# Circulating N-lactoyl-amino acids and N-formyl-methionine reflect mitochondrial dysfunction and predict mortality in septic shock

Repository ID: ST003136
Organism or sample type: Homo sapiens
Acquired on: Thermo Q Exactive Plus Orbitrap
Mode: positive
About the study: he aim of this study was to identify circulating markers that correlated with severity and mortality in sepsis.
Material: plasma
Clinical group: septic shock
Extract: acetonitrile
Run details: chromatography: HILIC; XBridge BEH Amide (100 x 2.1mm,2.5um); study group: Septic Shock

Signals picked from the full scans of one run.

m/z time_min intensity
124.087 1.40 1.4e8
118.123 1.43 1.2e6
230.085 1.45 4.2e6
166.086 1.45 3.4e6
107.070 1.45 3.0e6
144.982 1.45 2.4e6
163.133 1.46 2.1e7
585.270 1.46 1.5e7
232.027 1.46 9.1e6
584.262 1.46 6.0e6
283.108 1.46 3.9e6
284.116 1.46 3.4e6
285.124 1.46 3.3e6
180.159 1.46 2.4e6
147.005 1.46 2.1e6
289.118 1.46 1.9e6
249.054 1.46 1.7e6
315.134 1.46 1.4e6
581.239 1.48 7.4e6
478.262 1.48 6.2e6
137.071 1.48 3.9e6
299.139 1.48 3.5e6
198.128 1.48 2.6e6
583.255 1.48 2.4e6
149.117 1.48 1.9e6
450.182 1.48 1.8e6
346.122 1.48 1.5e6
425.187 1.50 8.6e7
808.584 1.50 1.8e7
794.605 1.50 1.7e7
806.569 1.50 1.1e7
766.574 1.50 9.5e6
792.589 1.50 4.3e6
834.600 1.50 3.9e6
820.620 1.50 2.2e6
156.138 1.50 2.1e6
818.605 1.50 1.9e6
832.584 1.50 1.8e6
782.569 1.52 5.6e7
810.600 1.52 2.6e7
768.589 1.52 1.2e7
780.553 1.52 3.9e6
836.615 1.52 3.5e6
86.950 1.52 2.9e6
822.635 1.52 1.8e6
87.062 1.52 1.2e6
172.072 1.54 3.3e8
758.570 1.54 1.2e8
786.600 1.54 4.6e7
784.584 1.54 4.5e7
152.071 1.54 3.0e7
128.045 1.54 1.4e7
756.554 1.54 5.7e6
84.508 1.54 3.7e6
173.069 1.54 3.5e6
84.395 1.54 3.0e6
742.574 1.54 2.8e6
87.398 1.54 2.1e6
87.174 1.54 2.0e6
184.073 1.54 1.7e6
772.584 1.54 1.7e6
394.222 1.54 1.4e6
84.282 1.54 1.2e6
760.584 1.56 7.9e7
732.554 1.56 3.1e7
431.315 1.56 8.2e6
744.589 1.56 3.0e6
746.605 1.56 2.9e6
718.574 1.56 2.5e6
730.538 1.56 2.3e6
746.569 1.56 1.9e6
84.619 1.56 1.5e6
716.558 1.56 1.5e6
195.088 1.58 4.0e7
734.568 1.58 1.2e7
84.284 1.58 6.4e6
706.538 1.58 2.4e6
188.067 1.60 5.2e6
447.310 1.60 1.3e6
114.091 1.62 5.0e7
214.090 1.62 3.2e7
517.331 1.62 2.9e7
381.367 1.62 2.3e7
464.283 1.62 2.2e7
403.361 1.62 1.7e7
703.575 1.62 1.3e7
500.304 1.62 1.3e7
426.358 1.62 1.1e7
482.293 1.62 1.0e7
428.280 1.62 7.8e6
151.099 1.62 7.4e6
701.559 1.62 6.2e6
400.342 1.62 5.0e6
398.326 1.62 3.7e6
675.543 1.62 3.1e6
424.342 1.62 3.1e6
372.311 1.62 1.6e6
472.218 1.62 1.6e6
316.154 1.62 1.5e6
441.182 1.64 5.7e6
370.295 1.64 2.7e6
299.139 1.66 1.4e7
583.255 1.66 1.3e7
522.355 1.68 1.1e7
524.371 1.68 5.0e6
368.279 1.68 1.6e6
544.339 1.68 1.5e6
496.340 1.70 2.8e7
520.340 1.70 5.7e6
344.279 1.70 2.8e6
302.215 1.70 2.6e6
100.076 1.72 2.6e7
342.264 1.72 4.5e6
494.324 1.72 1.9e6
416.316 1.72 1.3e6
101.079 1.76 1.2e7
137.071 1.78 6.9e6
177.102 1.82 3.8e7
403.361 1.82 3.2e6
100.076 1.84 6.0e8
101.079 1.84 3.4e7
199.144 1.84 1.7e7
381.367 1.86 5.3e6
101.073 1.88 2.1e6
100.076 1.90 3.9e8
245.070 1.92 3.8e7
181.072 1.94 1.9e6
123.055 1.96 2.4e6
101.079 1.98 9.8e6
118.086 2.02 1.5e6
185.129 2.04 3.6e6
212.118 2.12 4.5e6
193.097 2.14 3.4e6
243.055 2.14 2.5e6
333.144 2.16 1.3e6
240.159 2.20 9.8e6
116.071 2.20 3.9e6
153.066 2.22 1.0e7
362.151 2.30 1.1e8
384.133 2.30 2.4e6
723.295 2.30 2.0e6
420.204 2.36 4.9e6
316.248 2.46 3.5e6
314.232 2.48 3.0e6
455.037 2.58 5.5e7
323.056 2.58 5.6e6
100.076 2.58 1.3e6
121.072 2.60 2.8e6
291.236 2.74 1.9e7
310.201 2.74 1.8e6
904.351 2.74 1.3e6
292.239 2.83 2.9e6
288.217 2.85 5.8e6
477.019 2.89 3.4e6
247.108 2.95 2.5e6
432.311 2.97 4.0e7
450.321 2.97 4.0e7
414.300 2.97 2.7e7
467.348 2.97 1.0e7
137.071 2.97 5.0e6
508.374 2.97 4.5e6
899.635 2.97 4.2e6
495.379 2.97 2.4e6
479.229 2.97 1.4e6
472.303 2.99 8.3e6
921.617 3.01 3.0e6
488.277 3.01 2.6e6
286.201 3.11 3.9e6
159.028 3.13 1.2e6
583.255 3.15 9.3e6
583.756 3.15 1.8e6
137.046 3.17 3.6e7
247.144 3.17 8.1e6
250.105 3.19 6.5e6
563.380 3.19 5.5e6
114.062 3.21 4.1e6
113.035 3.21 2.1e6
332.243 3.21 1.6e6
136.048 3.21 1.5e6
114.061 3.21 1.5e6
114.073 3.23 1.3e6
227.125 3.25 7.5e7
228.122 3.25 1.6e6
114.070 3.27 5.7e6
114.063 3.27 3.5e6
114.066 3.31 7.2e8
115.070 3.31 3.3e7
115.063 3.31 8.5e6
166.072 3.36 9.3e6
285.123 3.36 1.6e6
475.171 3.36 1.4e6
247.092 3.42 1.7e6
115.050 3.42 1.4e6
260.186 3.45 8.3e6
583.255 3.57 2.8e6
181.053 3.57 2.4e6
158.154 3.68 7.0e6
280.154 3.68 1.8e6
243.134 3.68 1.6e6
478.197 3.68 1.3e6
